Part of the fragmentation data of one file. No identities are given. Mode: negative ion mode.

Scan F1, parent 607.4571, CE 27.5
171.1025 [35]
263.2011 [5]
275.2010 [9]
293.2124 [19]
295.2269 [8]
311.2224 [77]
312.2252 [4]
313.2380 [62]
314.2414 [4]
607.4573 [100]

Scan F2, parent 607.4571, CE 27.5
155.1077 [4]
171.1024 [16]
293.2113 [8]
295.2267 [9]
311.2227 [25]
313.2380 [100]
314.2412 [8]
607.4573 [62]

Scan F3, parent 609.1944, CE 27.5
78.9589 [100]
96.9695 [7]
161.0243 [9]
267.0997 [65]
268.1032 [4]
341.0872 [4]

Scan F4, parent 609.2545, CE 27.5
59.0137 [4]
71.0137 [5]
133.0294 [19]
134.0373 [8]
135.0451 [100]
136.0482 [3]
161.0242 [46]
179.0347 [59]
609.2530 [81]

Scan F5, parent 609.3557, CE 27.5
78.9590 [56]
123.0445 [17]
255.2324 [19]
309.2794 [42]
310.2822 [82]
313.2382 [37]
386.8972 [21]
455.3539 [18]
534.3569 [22]
535.3572 [100]

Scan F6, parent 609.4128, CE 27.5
95.0502 [30]
195.1387 [9]
223.1338 [5]
246.1229 [13]
278.1131 [59]
293.2118 [100]
294.2148 [8]
300.0276 [5]
315.1935 [30]
609.4128 [19]

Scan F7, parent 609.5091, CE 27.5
279.2327 [100]
300.0284 [7]
446.2577 [6]
462.2347 [9]
474.2316 [11]
489.2551 [20]
533.2458 [29]
537.3225 [6]
565.2682 [9]
590.6687 [6]

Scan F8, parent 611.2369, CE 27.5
96.9600 [100]

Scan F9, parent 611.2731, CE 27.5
79.9573 [4]
96.9600 [100]

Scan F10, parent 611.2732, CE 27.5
78.9589 [3]
79.9574 [4]
96.9600 [100]

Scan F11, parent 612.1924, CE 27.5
61.9882 [100]

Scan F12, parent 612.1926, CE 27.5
61.9882 [100]

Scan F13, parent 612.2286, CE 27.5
59.0138 [8]
61.9882 [100]
71.0138 [3]
88.9879 [5]
89.0243 [4]
161.0967 [3]
187.1124 [6]
189.0920 [3]
549.2333 [52]
550.2377 [6]

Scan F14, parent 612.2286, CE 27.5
59.0137 [7]
61.9882 [100]
71.0137 [4]
88.9878 [4]
161.0972 [5]
187.1124 [5]
189.0919 [4]
549.2335 [49]
550.2355 [5]

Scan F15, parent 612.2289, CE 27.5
59.0137 [4]
61.9882 [98]
133.0294 [21]
135.0450 [13]
151.0035 [8]
161.0242 [98]
162.0277 [5]
179.0348 [4]
549.2335 [100]
550.2362 [13]

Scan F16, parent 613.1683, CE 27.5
59.0137 [100]
61.9883 [12]
285.0388 [5]

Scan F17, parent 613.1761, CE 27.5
60.9930 [16]
88.9880 [100]

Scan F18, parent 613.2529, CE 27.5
79.9573 [3]
96.9600 [100]

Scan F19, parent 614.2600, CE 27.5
59.0137 [12]
61.9882 [12]
78.9589 [14]
137.0609 [14]
146.0612 [20]
152.9955 [18]
178.0871 [53]
183.1024 [40]
222.0767 [36]
404.1346 [100]

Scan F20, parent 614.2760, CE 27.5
96.9600 [100]

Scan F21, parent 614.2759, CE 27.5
96.9600 [100]

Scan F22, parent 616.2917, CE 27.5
96.9600 [100]

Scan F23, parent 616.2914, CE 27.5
96.9600 [100]

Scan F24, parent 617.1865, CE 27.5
59.0138 [7]
117.0346 [19]
134.0373 [86]
145.0294 [48]
147.0451 [14]
149.0606 [9]
160.0165 [15]
175.0398 [15]
193.0503 [100]
469.1343 [29]

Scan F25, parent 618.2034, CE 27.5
61.9882 [100]
135.0452 [5]

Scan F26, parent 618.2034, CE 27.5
61.9882 [100]
135.0452 [5]

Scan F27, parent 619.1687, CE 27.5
79.9573 [3]
96.9600 [100]

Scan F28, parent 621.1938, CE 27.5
78.9589 [100]
96.9695 [8]
191.0558 [27]
267.0999 [60]
268.1025 [3]
353.0872 [5]

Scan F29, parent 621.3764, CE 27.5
54.9010 [40]
189.8249 [33]
255.2323 [50]
306.0791 [35]
599.4498 [39]
621.3748 [100]

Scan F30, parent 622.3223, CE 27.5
61.9882 [100]

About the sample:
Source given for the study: Osmanthus fragrans
MS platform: Q Exactive
Project: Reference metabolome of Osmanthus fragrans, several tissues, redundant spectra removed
